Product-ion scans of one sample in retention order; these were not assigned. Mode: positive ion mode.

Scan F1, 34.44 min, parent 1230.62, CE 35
Very strong (> 60 %): m/z 1002.57
Medium (5–25 %): m/z 489.27,625.28,643.35,703.41,757.38,838.48,856.45,967.57,984.53,985.48,1066.54,1067.54,1084.49,1212.72,1213.66
Weak (≤ 5 %): m/z 602.33,607.23,724.46,740.31,742.34,818.51,839.49,853.39,968.51,1049.56,1194.50,1212.08

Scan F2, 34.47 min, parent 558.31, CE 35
Very strong (> 60 %): m/z 540.20
Strong (25–60 %): m/z 522.19
Medium (5–25 %): m/z 344.16,411.11,512.17,530.27,539.56
Weak (≤ 5 %): m/z 326.08,427.29,445.18

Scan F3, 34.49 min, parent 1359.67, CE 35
Very strong (> 60 %): m/z 1341.63
Medium (5–25 %): m/z 703.44,1002.64,1195.61
Weak (≤ 5 %): m/z 835.34,856.45,985.56,1131.57,1213.54,1323.70,1324.75

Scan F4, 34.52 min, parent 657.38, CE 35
Very strong (> 60 %): m/z 639.24
Medium (5–25 %): m/z 540.24,621.33
Weak (≤ 5 %): m/z 425.11,443.26,526.13,611.18,612.93,620.70,629.37

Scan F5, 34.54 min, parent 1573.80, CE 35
Very strong (> 60 %): m/z 1002.56
Strong (25–60 %): m/z 703.45,1230.65,1427.64,1529.60,1555.87,1556.86
Medium (5–25 %): m/z 625.42,643.30,740.48,757.27,838.48,839.58,856.36,967.40,984.55,985.65,1067.58,1085.70,1113.55,1131.56,1328.57,1341.65,1359.52,1409.43,1410.55,1538.30,1555.20

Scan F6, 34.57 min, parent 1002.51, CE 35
Very strong (> 60 %): m/z 856.46,984.59
Strong (25–60 %): m/z 703.46,757.31,821.46,838.43,985.59
Medium (5–25 %): m/z 360.24,383.20,471.29,489.27,496.31,514.31,557.37,625.36,643.41,722.39,739.58,740.40,802.44,803.47,818.44,828.38,839.42,874.50,887.51,966.54,983.86

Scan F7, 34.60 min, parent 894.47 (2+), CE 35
Very strong (> 60 %): m/z 1002.53
Strong (25–60 %): m/z 768.32,1131.65,1230.54
Medium (5–25 %): m/z 540.40,621.26,639.27,657.33,750.29,786.32,787.44,1113.51,1359.69,1641.67
Weak (≤ 5 %): m/z 411.16,489.28,522.17,558.32,637.34,655.30,703.49,875.64,876.68,1281.57,1299.46,1428.85,1542.77,1623.69

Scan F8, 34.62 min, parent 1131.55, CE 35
Very strong (> 60 %): m/z 1113.59
Medium (5–25 %): m/z 703.37,967.43,1002.56
Weak (≤ 5 %): m/z 494.19,607.25,905.54,968.42,985.52,1095.59,1096.62,1114.53

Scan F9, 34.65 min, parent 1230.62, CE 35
Very strong (> 60 %): m/z 1002.55
Strong (25–60 %): m/z 856.42,1084.56
Medium (5–25 %): m/z 489.39,607.24,625.39,643.33,703.42,724.28,757.32,821.26,838.45,967.47,984.57,985.53,1049.56,1066.51,1067.60,1212.65,1213.57
Weak (≤ 5 %): m/z 739.76,740.40,818.51,839.38,950.44,968.55,1001.89,1212.03

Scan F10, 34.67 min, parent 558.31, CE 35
Very strong (> 60 %): m/z 540.36
Strong (25–60 %): m/z 522.10,539.74
Medium (5–25 %): m/z 344.08,410.96,412.04,512.27,523.13,529.68,530.39,541.27
Weak (≤ 5 %): m/z 283.17,326.24,372.22,427.19,429.21,430.20,445.20,486.22,505.27,513.29,514.23,524.22

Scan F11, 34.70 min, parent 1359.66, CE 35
Very strong (> 60 %): m/z 1341.57
Medium (5–25 %): m/z 703.38,1002.52,1195.57
Weak (≤ 5 %): m/z 740.36,835.37,856.36,1131.54,1213.45,1230.61,1323.68,1324.73

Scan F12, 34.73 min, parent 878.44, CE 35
Very strong (> 60 %): m/z 860.40,861.43
Strong (25–60 %): m/z 765.39,850.50
Medium (5–25 %): m/z 480.23,551.35,650.43,651.41,664.37,692.54,747.51,748.44,749.47,761.43,762.45,763.49,779.44,832.47,833.46,842.59,843.49
Weak (≤ 5 %): m/z 536.41,579.47,647.40,648.40,666.44,741.40,746.61

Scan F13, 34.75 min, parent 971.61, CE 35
Very strong (> 60 %): m/z 595.12
Strong (25–60 %): m/z 496.09,613.34,708.25,726.36
Medium (5–25 %): m/z 359.27,367.13,383.11,413.26,458.45,481.32,482.18,500.24,514.30,524.12,526.28,568.31,609.21,658.41,667.32,681.34,694.31,698.32,712.36,807.54,825.41
Weak (≤ 5 %): m/z 577.27,627.24

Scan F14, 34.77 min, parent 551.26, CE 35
Very strong (> 60 %): m/z 534.30
Strong (25–60 %): m/z 252.10,523.22,533.42
Medium (5–25 %): m/z 347.21,363.14,381.27,409.19,437.24,438.18,506.34,516.30
Weak (≤ 5 %): m/z 234.07,235.20,249.05,267.14,306.15,324.11,346.35,365.30,414.11,419.26,466.25,480.26,505.53,515.40,532.49

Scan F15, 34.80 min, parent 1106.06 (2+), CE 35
Very strong (> 60 %): m/z 1091.49,1220.60,1333.72,1432.73,1547.76
Strong (25–60 %): m/z 664.39,779.48,878.45,956.78,991.62,1088.57,1089.31,1092.54,1334.70,1433.72,1548.76,1808.87
Medium (5–25 %): m/z 551.20,663.51,791.44,879.52,1221.63,1420.70,1660.86,1695.76,1774.87,1775.98,1809.88

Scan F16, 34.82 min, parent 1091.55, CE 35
Very strong (> 60 %): m/z 1074.57
Strong (25–60 %): m/z 857.40,911.49,928.48,1073.50
Medium (5–25 %): m/z 403.29,516.46,557.21,559.35,576.27,663.42,672.40,727.37,769.35,774.54,786.35,791.39,823.40,839.47,840.43,856.60,874.51,893.35,910.41,927.49,945.39,1056.61,1072.66

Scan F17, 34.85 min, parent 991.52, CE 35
Very strong (> 60 %): m/z 878.55,963.63,973.58,974.52
Medium (5–25 %): m/z 480.28,551.33,649.44,664.42,666.31,692.40,761.39,763.52,764.48,765.47,777.62,779.46,805.45,859.95,860.57,861.52,862.44,876.54,877.83,892.42,945.84,946.62,956.53,972.92

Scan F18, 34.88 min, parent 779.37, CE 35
Very strong (> 60 %): m/z 761.41,762.43
Strong (25–60 %): m/z 551.28,664.39,666.29,751.43
Medium (5–25 %): m/z 437.29,480.27,534.31,552.25,591.28,619.43,636.37,646.40,647.38,648.35,649.34,707.40,733.60,734.47,743.49,744.41
Weak (≤ 5 %): m/z 252.19,347.20,409.29,533.32,609.34,631.39

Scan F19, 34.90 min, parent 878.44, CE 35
Very strong (> 60 %): m/z 850.45,860.48,861.48
Strong (25–60 %): m/z 765.45
Medium (5–25 %): m/z 480.21,551.29,579.36,650.43,651.39,664.41,666.40,692.40,747.41,748.37,749.40,761.43,763.52,764.75,779.44,832.70,833.52,842.62,843.47
Weak (≤ 5 %): m/z 536.37,648.40,741.43,746.56,762.38

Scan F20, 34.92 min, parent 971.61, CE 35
Very strong (> 60 %): m/z 595.23
Strong (25–60 %): m/z 496.17,613.27,708.49,726.30
Medium (5–25 %): m/z 359.28,367.03,413.19,458.36,481.71,482.39,514.30,526.22,568.27,585.46,594.57,609.24,658.49,681.37,694.36,698.32,707.82,712.36,807.44,825.58
Weak (≤ 5 %): m/z 383.20,524.44,953.63

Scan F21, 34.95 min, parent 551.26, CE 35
Very strong (> 60 %): m/z 534.29
Strong (25–60 %): m/z 523.30,533.26
Medium (5–25 %): m/z 252.13,347.26,363.09,437.23,438.19,506.27,516.26
Weak (≤ 5 %): m/z 234.13,249.10,267.08,306.13,324.11,365.20,381.15,409.23,414.12,419.12,466.20,480.27,505.41,515.25,522.57

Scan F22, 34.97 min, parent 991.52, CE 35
Very strong (> 60 %): m/z 878.41,963.56,973.55,974.59
Medium (5–25 %): m/z 480.24,551.38,649.38,664.46,692.46,761.44,763.49,764.48,765.43,777.51,779.42,805.53,854.49,860.00,860.69,861.55,862.47,876.63,892.45,945.62,946.51,955.72,956.57,972.88

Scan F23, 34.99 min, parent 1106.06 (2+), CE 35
Very strong (> 60 %): m/z 1088.59
Strong (25–60 %): m/z 878.47,956.79,991.58,1089.65,1091.60,1220.61,1333.67,1432.74,1547.76,1548.81
Medium (5–25 %): m/z 417.22,664.57,672.39,677.43,779.42,805.55,857.43,874.41,928.39,1087.48,1092.75,1221.58,1334.76,1433.71,1660.88,1808.79,1809.86

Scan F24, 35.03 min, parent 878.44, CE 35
Very strong (> 60 %): m/z 860.48,861.44
Strong (25–60 %): m/z 765.42,850.49
Medium (5–25 %): m/z 480.27,551.32,579.32,650.45,664.52,666.41,692.43,747.48,748.45,749.45,761.36,762.47,763.50,764.79,779.48,833.43,842.76,843.52,859.86
Weak (≤ 5 %): m/z 633.52,648.36,651.37,741.40,832.13

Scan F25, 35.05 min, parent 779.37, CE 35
Very strong (> 60 %): m/z 761.38,762.41
Strong (25–60 %): m/z 480.24,551.28,664.37,666.33,751.32
Medium (5–25 %): m/z 437.25,533.33,534.27,552.26,591.31,619.40,631.30,636.30,646.42,647.37,648.33,649.37,665.61,733.72,734.50,743.63,744.45
Weak (≤ 5 %): m/z 252.13,593.40,609.32,707.43

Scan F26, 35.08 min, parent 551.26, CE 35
Very strong (> 60 %): m/z 534.27
Strong (25–60 %): m/z 523.25,533.34
Medium (5–25 %): m/z 252.08,347.19,363.14,365.24,381.17,437.16,438.14,506.21,516.25,532.66
Weak (≤ 5 %): m/z 234.16,249.09,267.14,306.24,324.19,409.27,414.20,419.35,422.25,480.33,488.31,504.93,507.14,515.18,530.88

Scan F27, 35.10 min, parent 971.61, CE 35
Very strong (> 60 %): m/z 595.10
Strong (25–60 %): m/z 496.18,613.29,708.25,726.33
Medium (5–25 %): m/z 359.25,367.10,382.87,413.16,458.41,481.63,482.40,500.21,514.33,526.47,568.33,585.34,609.22,658.50,667.38,681.33,694.28,698.34,712.35,807.37,825.50,953.48
Weak (≤ 5 %): m/z 524.20

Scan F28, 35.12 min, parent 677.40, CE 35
Very strong (> 60 %): m/z 417.29,659.32,660.35
Strong (25–60 %): m/z 375.10,400.32,404.14,446.16,575.40
Medium (5–25 %): m/z 232.19,257.12,303.25,333.23,401.25,418.39,472.12,517.40,530.38,541.12,554.90,563.38,564.14,579.33,582.76,618.89,640.81,642.49,658.42,668.26

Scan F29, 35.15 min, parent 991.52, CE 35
Very strong (> 60 %): m/z 878.45,963.51,973.67,974.55
Medium (5–25 %): m/z 551.33,664.44,692.22,761.53,763.52,764.52,765.52,777.56,779.35,805.52,854.49,859.91,860.58,861.47,862.45,874.45,876.52,877.64,892.42,945.80,946.58,955.75,956.53,973.01

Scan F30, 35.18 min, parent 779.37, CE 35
Very strong (> 60 %): m/z 761.56,762.43
Strong (25–60 %): m/z 480.24,551.31,664.38,666.32,751.41
Medium (5–25 %): m/z 252.10,409.22,437.10,533.27,534.31,552.33,591.29,619.40,631.23,636.41,646.33,647.37,648.40,649.39,665.66,707.37,733.56,734.41,743.55,744.43,760.80

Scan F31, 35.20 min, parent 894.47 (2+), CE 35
Very strong (> 60 %): m/z 1002.49
Strong (25–60 %): m/z 768.33,1003.59,1131.55,1230.68
Medium (5–25 %): m/z 540.21,621.31,639.24,657.36,750.32,786.34,787.61,876.31,1132.60,1231.83,1359.60,1641.84,1642.81
Weak (≤ 5 %): m/z 489.20,522.14,558.22,751.42,769.45,877.17,1113.57,1299.59,1360.73,1428.53

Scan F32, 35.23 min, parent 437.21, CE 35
Very strong (> 60 %): m/z 249.16,409.17,419.23
Strong (25–60 %): m/z 267.15
Medium (5–25 %): m/z 156.03,206.03,221.06,251.16,264.12,290.14,324.19,352.13,391.28,392.24,393.09,418.38,420.21,436.83
Weak (≤ 5 %): m/z 178.08,248.52,263.15,306.22,323.50,336.07,342.95,375.25,401.10,416.99

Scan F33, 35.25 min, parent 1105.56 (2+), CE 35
Very strong (> 60 %): m/z 1088.62,1091.57,1333.68
Strong (25–60 %): m/z 779.35,878.46,991.59,1087.54,1089.56,1092.58,1220.65,1334.84,1432.74,1433.84,1547.74,1548.73
Medium (5–25 %): m/z 664.38,805.47,857.45,956.48,957.14,1069.40,1070.51,1221.67,1660.92,1774.89,1775.99,1808.88,1809.88

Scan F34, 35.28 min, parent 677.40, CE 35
Very strong (> 60 %): m/z 659.21,660.40
Strong (25–60 %): m/z 375.17,404.10,417.27,446.16,564.00,575.26,642.23
Medium (5–25 %): m/z 232.14,257.20,287.08,303.36,333.26,400.30,401.31,449.18,472.08,516.85,517.48,541.19,554.91,563.17,582.86,618.78,640.95,656.98,658.23

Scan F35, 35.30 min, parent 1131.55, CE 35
Very strong (> 60 %): m/z 1113.64
Medium (5–25 %): m/z 703.38,905.43,967.43,1002.54,1113.04
Weak (≤ 5 %): m/z 494.24,512.29,607.22,625.29,818.46,950.45,968.45,985.48,1095.57,1096.53,1114.50

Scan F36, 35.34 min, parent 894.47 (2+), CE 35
Very strong (> 60 %): m/z 1002.49
Strong (25–60 %): m/z 768.32,1131.61,1230.62
Medium (5–25 %): m/z 540.34,621.23,639.26,657.26,750.26,786.34,787.46,875.64,876.71,1359.69,1641.74
Weak (≤ 5 %): m/z 489.28,522.04,558.30,736.80,758.51,778.46,779.94,857.92,1113.56,1299.64,1428.61,1542.68,1623.72

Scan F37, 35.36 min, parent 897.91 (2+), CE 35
Very strong (> 60 %): m/z 777.50
Strong (25–60 %): m/z 690.41,880.18,1000.41
Medium (5–25 %): m/z 447.37,633.33,774.18,775.24,778.45,783.67,784.48,869.30,871.23,873.56,879.26,982.39,1003.62,1018.35,1087.34,1105.46,1330.60,1348.68,1567.77
Weak (≤ 5 %): m/z 759.37,760.19,853.59,860.41,887.30

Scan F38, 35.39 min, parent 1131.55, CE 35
Very strong (> 60 %): m/z 1113.54
Medium (5–25 %): m/z 703.47,967.46,1002.56
Weak (≤ 5 %): m/z 494.13,607.31,625.25,905.59,950.49,968.47,985.62,1095.55,1114.60

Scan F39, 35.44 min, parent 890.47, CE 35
Very strong (> 60 %): m/z 872.18
Strong (25–60 %): m/z 690.41,873.43
Medium (5–25 %): m/z 447.26,633.51,775.77,777.25,778.60,791.44,843.78,845.72,846.61,853.94,854.85,855.62,859.84
Weak (≤ 5 %): m/z 699.53,753.83,760.42,767.65,787.55,796.82,817.74,828.56,844.55,860.97,862.14,870.36

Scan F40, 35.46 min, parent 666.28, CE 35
Very strong (> 60 %): m/z 648.40
Strong (25–60 %): m/z 438.20,480.13,551.25,631.31,647.54,649.42
Medium (5–25 %): m/z 252.18,288.28,306.09,324.26,534.38,536.39,552.23,553.27,572.13,619.91,620.56,621.40,630.30,637.41,638.37,646.09
Weak (≤ 5 %): m/z 523.27,573.07,577.26,609.08,665.93

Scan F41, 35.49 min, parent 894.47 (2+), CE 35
Very strong (> 60 %): m/z 1002.52
Strong (25–60 %): m/z 768.28,1003.59,1131.58
Medium (5–25 %): m/z 540.18,558.25,621.35,639.36,657.41,750.29,769.49,786.33,787.39,876.45,1132.72,1230.73,1231.79,1359.64,1641.80,1642.81
Weak (≤ 5 %): m/z 489.27,638.70,758.53,788.06,1113.68,1299.57,1360.65,1428.68

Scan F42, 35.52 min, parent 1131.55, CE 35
Very strong (> 60 %): m/z 1113.65
Strong (25–60 %): m/z 1113.02
Medium (5–25 %): m/z 703.31,967.48,1002.54,1095.62
Weak (≤ 5 %): m/z 494.23,512.33,607.11,625.37,754.32,905.72,968.53,985.55,1094.92,1096.67,1114.70

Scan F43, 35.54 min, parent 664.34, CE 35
Very strong (> 60 %): m/z 646.46,647.46
Strong (25–60 %): m/z 551.41,636.34,645.73
Medium (5–25 %): m/z 257.17,333.12,347.18,365.03,375.07,376.09,387.12,403.35,404.13,418.16,446.08,472.14,489.17,500.24,516.26,517.28,535.26,550.16,618.38,619.53,627.71,628.41,629.32

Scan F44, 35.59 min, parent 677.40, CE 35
Very strong (> 60 %): m/z 659.14
Strong (25–60 %): m/z 417.25,640.77,660.25
Medium (5–25 %): m/z 232.24,257.18,333.23,375.19,400.37,401.33,404.19,446.14,472.17,517.35,555.03,563.10,564.13,575.59,579.31,583.01,584.00,618.36,619.05,632.99,642.48,658.29,667.85,668.54

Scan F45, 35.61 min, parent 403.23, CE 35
Very strong (> 60 %): m/z 386.19
Strong (25–60 %): m/z 385.04
Medium (5–25 %): m/z 147.13,186.10,218.14,257.01,289.22,359.03,368.22,384.31,387.07
Weak (≤ 5 %): m/z 129.10,130.05,168.95,200.14,239.13,283.22,301.19,308.97,357.22,358.17,360.09,367.25,375.11,383.00,388.08,394.53,403.10

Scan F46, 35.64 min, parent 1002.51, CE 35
Very strong (> 60 %): m/z 856.44,984.51
Strong (25–60 %): m/z 703.48,740.32,821.44,839.45,985.57
Medium (5–25 %): m/z 300.12,401.17,489.35,496.21,514.33,557.30,607.21,625.30,643.43,722.25,739.38,757.38,818.56,828.50,838.35,874.59,887.56,954.28,966.57,967.55,983.57

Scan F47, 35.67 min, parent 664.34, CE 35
Very strong (> 60 %): m/z 646.30,647.33
Strong (25–60 %): m/z 636.40
Medium (5–25 %): m/z 252.25,257.17,333.17,375.12,386.23,387.09,403.45,404.21,437.23,446.10,472.20,478.09,489.17,500.07,516.22,517.27,550.09,551.28,569.96,617.74,618.93,619.57,628.16,629.26,645.46

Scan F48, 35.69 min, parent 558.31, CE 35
Very strong (> 60 %): m/z 540.15
Strong (25–60 %): m/z 522.11
Medium (5–25 %): m/z 344.27,512.15,530.24,539.28,541.23
Weak (≤ 5 %): m/z 411.11,412.17,444.05,445.15,464.04,465.19,486.25,513.19,514.24,515.02,523.31,537.88,557.92

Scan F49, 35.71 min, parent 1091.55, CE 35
Very strong (> 60 %): m/z 1074.58
Strong (25–60 %): m/z 928.40,1073.47
Medium (5–25 %): m/z 386.33,403.22,516.20,557.30,576.43,602.34,644.41,663.56,672.40,774.57,791.54,798.34,840.39,856.83,857.45,874.48,893.43,910.47,911.32,927.25,945.47,976.35,1039.51,1056.70,1072.64

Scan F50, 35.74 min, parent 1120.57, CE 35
Very strong (> 60 %): m/z 1007.46,1102.57,1103.52
Strong (25–60 %): m/z 1092.78,1101.64
Medium (5–25 %): m/z 551.38,664.38,765.50,778.79,779.71,793.40,860.38,878.43,890.28,892.57,893.49,906.59,934.32,988.86,989.65,991.63,1005.68,1021.55,1045.78,1075.66,1084.27,1085.56,1092.14

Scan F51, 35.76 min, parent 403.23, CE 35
Very strong (> 60 %): m/z 386.18
Strong (25–60 %): m/z 385.10
Medium (5–25 %): m/z 129.18,147.12,186.05,218.15,239.10,257.16,359.11,367.19,368.14,375.26,384.38,387.03
Weak (≤ 5 %): m/z 169.05,200.25,240.22,280.85,283.13,289.25,300.73,301.38,358.35,360.01,362.04,383.01,388.00,394.28

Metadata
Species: Homo sapiens
Mass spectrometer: Thermo LTQ XL
This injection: fraction: gel slice 9; material: sweat; method: gel loaded with 175ug_Peptide; treatment: exercise on treadmill; chromatography: Reversed phase; Easy-Spray PepMap 50µm x 150µm, 100Å, 2µm
Data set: The in-gel proteomic characterization of exercise-induced sweat - (part III)
Repository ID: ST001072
